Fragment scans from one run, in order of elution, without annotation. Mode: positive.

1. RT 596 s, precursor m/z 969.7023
195.0361=1000
624.5036=524
623.5002=329
650.5187=285
648.5059=210
952.7437=175
649.5152=130
647.4985=84
337.2739=58
670.4894=56
339.2879=50
672.4992=46
116.9684=44
622.4885=41

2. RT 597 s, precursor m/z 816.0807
184.0729=1000
797.6924=464
635.6472=254
495.4338=250
653.6500=133
617.6115=108
551.5125=102
798.7670=73
264.2782=56
543.4453=40
509.4425=39
284.2896=29
652.6763=22

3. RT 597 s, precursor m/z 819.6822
548.4722=1000
547.4694=753
574.4881=739
522.4575=670
521.4545=532
573.4860=434
546.4580=385
576.5042=357
802.6960=244
520.4428=228
545.4546=224
575.5002=174
602.5208=172
519.4397=153

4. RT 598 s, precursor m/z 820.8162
549.4769=1000
548.4735=956
575.4935=733
522.4583=622
523.4619=607
547.4661=601
574.4894=556
521.4515=371
546.4587=284
577.5074=282
803.6982=265
576.5051=213
520.4423=167
573.4854=151

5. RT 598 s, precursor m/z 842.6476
577.5167=1000
575.5007=885
523.4691=541
569.4526=536
825.6897=236
543.4366=213
545.4534=160
597.4824=138
549.4800=108
571.4670=101
521.4491=85
285.2293=75
313.2740=66
547.4644=60

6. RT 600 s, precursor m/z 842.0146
509.4626=1000
521.4557=887
563.4979=574
824.7740=463
523.4728=368
768.7225=335
576.5031=290
184.0781=273
768.6892=223
577.5126=194
135.1392=187
535.4613=186
123.1179=179
573.4982=145

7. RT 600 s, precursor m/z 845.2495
573.4835=1000
547.4686=895
599.4999=445
549.4860=322
571.4698=316
827.7068=267
545.4548=184
575.4998=110
601.5155=101
574.4905=75
548.4728=55
809.6968=54
263.2374=45
261.2216=34

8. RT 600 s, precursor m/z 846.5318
574.4894=1000
548.4738=743
575.4925=509
573.4833=470
549.4786=432
547.4692=376
600.5053=267
829.7144=224
572.4736=195
550.4888=191
601.5085=173
828.7092=154
546.4580=102
599.5003=99

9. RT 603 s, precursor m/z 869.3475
523.4702=1000
595.4697=302
623.5005=258
549.4855=128
851.7065=127
524.4730=99
311.2367=72
573.4863=68
599.5008=47
597.4850=42
596.4717=40
603.5293=39
313.2730=38
293.2263=34

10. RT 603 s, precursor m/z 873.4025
575.4927=1000
574.4885=805
601.5078=614
855.7296=571
600.5038=475
573.4817=385
576.5029=375
599.4949=356
577.5067=338
598.4881=182
572.4728=130
856.7311=95
602.5134=87
837.7191=75

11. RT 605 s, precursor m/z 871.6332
574.4878=1000
576.5029=791
854.7261=740
598.4877=732
573.4849=730
575.5000=554
600.5035=544
597.4837=451
599.4998=315
572.4719=237
571.4682=162
836.7150=108
853.7208=80
261.2211=78

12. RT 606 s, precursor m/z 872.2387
574.4877=1000
576.5027=790
598.4879=696
854.7254=594
573.4844=522
600.5031=474
575.4991=429
597.4841=295
599.4996=230
572.4725=218
571.4687=110
836.7154=92
602.5148=70
578.5179=63

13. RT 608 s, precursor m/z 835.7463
835.7418=1000
549.4806=130
59.0642=127
575.4972=124
547.4650=112
521.4492=84
523.4696=77
577.5104=70
603.5334=22
562.4883=22
561.4728=21
237.2222=21
313.2727=16
551.3143=16

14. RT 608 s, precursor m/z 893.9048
578.5203=1000
577.5076=962
876.7227=638
580.5219=594
879.7307=457
876.7653=456
620.5347=384
606.5461=379
620.4415=307
605.5181=303
594.5455=300
576.4987=296
825.6536=266
606.5622=228

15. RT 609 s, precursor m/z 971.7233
195.0365=1000
626.5171=379
971.7101=309
625.5171=225
697.4999=116
672.5035=110
650.5162=109
698.5210=107
650.5349=107
954.7550=101
624.5046=97
339.2887=83
623.4912=71
649.5053=61

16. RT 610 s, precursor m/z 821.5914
548.4734=1000
550.4883=974
547.4698=712
549.4858=687
576.5045=674
575.5009=421
524.4733=416
523.4700=328
522.4572=193
521.4542=168
804.7073=66
578.5172=60
577.5152=43
263.2368=27

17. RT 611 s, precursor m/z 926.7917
926.7915=1000
909.7538=385
601.5150=132
599.4958=43
629.5261=40
603.5231=38
575.4911=37
627.4982=35
578.5097=34
575.5116=33
627.5272=30
625.5253=29
626.5276=28
626.5060=26

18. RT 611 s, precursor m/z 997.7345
195.0365=1000
997.7408=628
601.5106=78
116.9682=64
650.5363=49
647.4929=41
980.7853=27
877.7064=26
649.5020=25
698.5256=23
652.5484=22
601.5287=21

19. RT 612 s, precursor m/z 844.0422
549.4893=1000
184.0747=289

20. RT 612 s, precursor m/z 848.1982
576.5037=1000
574.4891=936
550.4886=777
575.5009=503
549.4858=436
573.4855=435
548.4741=307
602.5211=205
830.7266=175
547.4701=171
601.5189=77
552.5049=41
578.5205=34
263.2374=32

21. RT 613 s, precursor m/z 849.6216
576.5004=1000
575.4913=994
577.5074=857
551.4922=604
550.4879=578
574.4893=522
578.5093=494
549.4792=392
552.4963=334
548.4734=173
603.5228=143
832.7370=141
573.4865=121
604.5225=89

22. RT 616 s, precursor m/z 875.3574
577.5071=1000
576.5038=887
601.5080=696
575.4955=594
600.5033=490
857.7443=484
574.4888=289
603.5222=285
602.5190=243
578.5151=147
599.4987=132
579.5215=120
573.4845=88
839.7328=55

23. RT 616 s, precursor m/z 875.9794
577.5086=1000
578.5123=838
576.5026=795
602.5134=699
858.7488=672
601.5089=668
575.4948=479
600.5045=319
603.5234=263
604.5266=244
574.4899=202
579.5220=151
580.5254=112
840.7385=73

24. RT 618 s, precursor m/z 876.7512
577.5034=1000
578.5122=990
859.7504=943
602.5132=768
603.5176=747
579.5171=729
576.5019=639
601.5063=440
575.4926=309
604.5220=223
580.5265=200
600.5056=157
605.5298=124
574.4895=122

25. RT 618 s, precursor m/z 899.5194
601.5150=1000
599.5002=785
602.5196=430
600.5051=362
882.7583=268
881.7554=251
603.5316=169
604.5361=78
263.2376=42
864.7476=34
575.5012=33
339.2893=31
863.7459=30
625.5151=28

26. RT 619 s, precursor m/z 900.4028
602.5191=1000
600.5045=827
601.5152=624
599.5016=419
882.7581=413
603.5273=217
604.5363=171
883.7622=98
864.7476=50
626.5192=34
576.5054=34
263.2373=33
598.4885=26
339.2891=23

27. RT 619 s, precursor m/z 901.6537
602.5175=1000
603.5242=958
601.5104=877
604.5291=616
600.5045=500
884.7650=468
883.7621=178
605.5402=136
599.5015=133
606.5428=72
866.7534=48
627.5245=31
577.5109=30
576.5056=30

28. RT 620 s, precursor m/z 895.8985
575.5010=1000
563.5032=913
561.4901=903
587.5033=840
589.5189=651
601.5229=541
603.5355=185
573.4855=168
579.5150=140
827.6916=132
827.7130=123
550.4859=122
577.5180=101
622.4707=76

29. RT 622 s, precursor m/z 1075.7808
1075.7776=1000
195.0374=951
881.7639=103
881.7253=81
116.9685=56
1057.9082=44
549.4934=32
550.4847=25

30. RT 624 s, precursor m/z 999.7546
195.0363=1000
999.7562=859
982.6771=174
939.7455=74
922.6916=61
116.9671=43
996.5768=38
939.7083=30
982.7491=23
849.7849=21

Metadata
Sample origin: Mus musculus
Genotype: db/m control
Health: control
Method: positive ion mode
Material: Sciatic Nerve
Study: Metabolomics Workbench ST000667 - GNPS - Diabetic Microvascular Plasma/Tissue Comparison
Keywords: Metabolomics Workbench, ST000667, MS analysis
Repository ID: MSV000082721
